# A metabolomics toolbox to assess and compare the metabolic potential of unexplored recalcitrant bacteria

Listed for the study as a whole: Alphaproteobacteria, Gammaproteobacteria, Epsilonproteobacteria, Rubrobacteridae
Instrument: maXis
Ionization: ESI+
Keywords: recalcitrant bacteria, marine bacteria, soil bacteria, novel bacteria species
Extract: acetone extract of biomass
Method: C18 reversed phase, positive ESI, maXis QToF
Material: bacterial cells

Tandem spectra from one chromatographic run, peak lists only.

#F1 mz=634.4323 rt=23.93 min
> 10 %: 634.432; 599.399; 598.897; 598.396; 226.951; 90.976
≤ 10 %: 362.925; 294.939; 158.963

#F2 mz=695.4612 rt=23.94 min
> 10 %: 695.462
≤ 10 %: 310.282; 309.279; 227.200

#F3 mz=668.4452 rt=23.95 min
> 10 %: 668.446
≤ 10 %: 634.934; 634.433; 307.262

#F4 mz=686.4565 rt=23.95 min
> 10 %: 686.457
≤ 10 %: 307.262

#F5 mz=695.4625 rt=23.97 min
> 10 %: 695.461
≤ 10 %: 310.281; 309.279; 227.200

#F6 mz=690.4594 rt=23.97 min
> 10 %: 690.459
≤ 10 %: 687.961; 656.947; 656.444; 310.282; 309.278; 307.264; 228.204; 227.201; 226.952; 95.085

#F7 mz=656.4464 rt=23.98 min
> 10 %: 656.446
≤ 10 %: 654.929; 654.435; 624.420

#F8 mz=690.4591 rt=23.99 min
> 10 %: 690.459
≤ 10 %: 656.947; 656.447; 309.279; 307.264; 227.201; 226.951; 81.070

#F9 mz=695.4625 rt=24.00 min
> 10 %: 695.462
≤ 10 %: 309.280; 227.201

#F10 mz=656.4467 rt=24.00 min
> 10 %: 656.445
≤ 10 %: 654.931; 654.430

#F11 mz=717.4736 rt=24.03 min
> 10 %: 717.473; 715.597
≤ 10 %: 309.279; 227.201

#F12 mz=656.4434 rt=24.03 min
> 10 %: 656.444; 654.931; 654.429

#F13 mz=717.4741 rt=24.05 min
> 10 %: 717.473
≤ 10 %: 715.596; 715.543; 309.278; 227.200

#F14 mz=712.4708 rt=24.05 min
> 10 %: 712.471
≤ 10 %: 709.973; 679.464; 678.960; 678.457; 309.278; 307.262; 304.972; 265.961; 227.199; 129.987

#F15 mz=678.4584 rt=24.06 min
> 10 %: 678.458; 676.444
≤ 10 %: 676.944; 646.935; 646.432

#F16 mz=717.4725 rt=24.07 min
> 10 %: 717.473
≤ 10 %: 715.598; 309.279; 227.199

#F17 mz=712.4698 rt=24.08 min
> 10 %: 712.471
≤ 10 %: 709.970; 679.462; 678.959; 678.458; 309.277; 307.263; 304.972; 265.962; 227.201; 226.950; 129.987

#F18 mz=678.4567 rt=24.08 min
> 10 %: 678.458; 676.444
≤ 10 %: 676.945; 646.431; 70.065

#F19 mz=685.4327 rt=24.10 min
> 10 %: 685.433

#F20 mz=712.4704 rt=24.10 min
> 10 %: 712.471
≤ 10 %: 678.960; 678.456; 309.278; 307.262; 265.962; 227.200; 129.987; 90.977

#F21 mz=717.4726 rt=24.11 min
> 10 %: 717.474
≤ 10 %: 715.600; 309.277; 227.199

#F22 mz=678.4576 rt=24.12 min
> 10 %: 678.458; 676.944; 676.442
≤ 10 %: 663.452; 607.389; 327.077; 70.065

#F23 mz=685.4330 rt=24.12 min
> 10 %: 685.433

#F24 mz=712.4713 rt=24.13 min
> 10 %: 712.471
≤ 10 %: 309.278; 307.264; 304.972; 265.962; 227.200; 226.951

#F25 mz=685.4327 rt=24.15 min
> 10 %: 685.432

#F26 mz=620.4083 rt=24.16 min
> 10 %: 620.408; 619.440
≤ 10 %: 619.945; 619.490

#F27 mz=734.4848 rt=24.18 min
> 10 %: 734.484
≤ 10 %: 701.478; 700.971; 700.469; 309.278; 227.201; 74.096

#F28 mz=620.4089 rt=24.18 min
> 10 %: 620.409
≤ 10 %: 619.949; 619.441

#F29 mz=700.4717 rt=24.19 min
> 10 %: 700.470; 226.951
≤ 10 %: 698.959; 698.455; 430.915; 362.925; 158.963; 90.977

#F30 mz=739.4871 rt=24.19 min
> 10 %: 739.487
≤ 10 %: 737.506; 469.924; 401.936; 362.926; 265.962; 227.201; 226.952; 129.987; 90.976

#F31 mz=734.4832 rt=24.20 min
> 10 %: 734.483
≤ 10 %: 731.987; 700.973; 700.470; 309.277; 307.260; 227.199

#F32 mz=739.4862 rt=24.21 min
> 10 %: 739.485
≤ 10 %: 401.936; 265.962; 227.199; 226.951; 129.987; 90.976

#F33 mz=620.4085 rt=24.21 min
> 10 %: 620.408
≤ 10 %: 619.944; 619.440

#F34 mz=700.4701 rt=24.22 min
> 10 %: 700.471; 362.925; 226.950; 90.977
≤ 10 %: 698.957; 698.453; 430.911; 294.939

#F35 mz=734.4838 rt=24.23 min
> 10 %: 734.484
≤ 10 %: 700.467; 309.277; 307.262; 227.200

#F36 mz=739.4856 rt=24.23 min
> 10 %: 739.486
≤ 10 %: 401.936; 309.278; 265.961; 227.200; 226.952; 129.987; 90.976

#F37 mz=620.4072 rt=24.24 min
> 10 %: 620.408
≤ 10 %: 619.946; 619.442

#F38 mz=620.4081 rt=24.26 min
> 10 %: 620.408
≤ 10 %: 619.946; 619.443

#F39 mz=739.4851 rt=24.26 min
> 10 %: 739.488
≤ 10 %: 667.409; 659.917; 401.937; 362.926; 309.279; 265.962; 227.200; 226.951; 129.987

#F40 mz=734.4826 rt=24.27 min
> 10 %: 734.484
≤ 10 %: 309.277; 227.200

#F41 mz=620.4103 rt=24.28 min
> 10 %: 620.909; 620.407
≤ 10 %: 620.444; 619.945; 619.440; 619.398

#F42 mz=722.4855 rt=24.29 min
> 10 %: 722.482; 720.468
≤ 10 %: 720.962; 720.631

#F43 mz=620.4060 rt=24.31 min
> 10 %: 620.408
≤ 10 %: 89.060

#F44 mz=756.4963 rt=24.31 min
> 10 %: 756.496
≤ 10 %: 722.986; 722.485; 620.403

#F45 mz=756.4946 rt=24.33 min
> 10 %: 756.496
≤ 10 %: 722.984; 722.484; 307.262; 226.951

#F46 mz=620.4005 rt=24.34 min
> 10 %: 620.407
≤ 10 %: 619.945; 619.901; 619.442; 619.400

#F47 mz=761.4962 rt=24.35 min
> 10 %: 761.500
≤ 10 %: 760.481

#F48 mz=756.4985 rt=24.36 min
> 10 %: 756.497
≤ 10 %: 307.262

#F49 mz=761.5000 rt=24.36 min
> 10 %: 761.499
≤ 10 %: 689.424

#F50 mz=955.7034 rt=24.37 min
> 10 %: 955.701
≤ 10 %: 749.578

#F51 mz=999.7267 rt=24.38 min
> 10 %: 999.727

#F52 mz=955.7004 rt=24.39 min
> 10 %: 955.702

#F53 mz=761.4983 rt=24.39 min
> 10 %: 761.500
≤ 10 %: 227.200

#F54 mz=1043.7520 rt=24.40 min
> 10 %: 1043.754
≤ 10 %: 430.914

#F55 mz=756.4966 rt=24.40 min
> 10 %: 756.497
≤ 10 %: 227.200

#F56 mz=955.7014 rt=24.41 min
> 10 %: 955.701

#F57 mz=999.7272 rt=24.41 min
> 10 %: 999.727
≤ 10 %: 717.471

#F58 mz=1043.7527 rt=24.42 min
> 10 %: 1043.752

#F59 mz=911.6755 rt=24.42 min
> 10 %: 911.674

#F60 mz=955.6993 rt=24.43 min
> 10 %: 955.700
≤ 10 %: 749.573; 673.442; 226.950
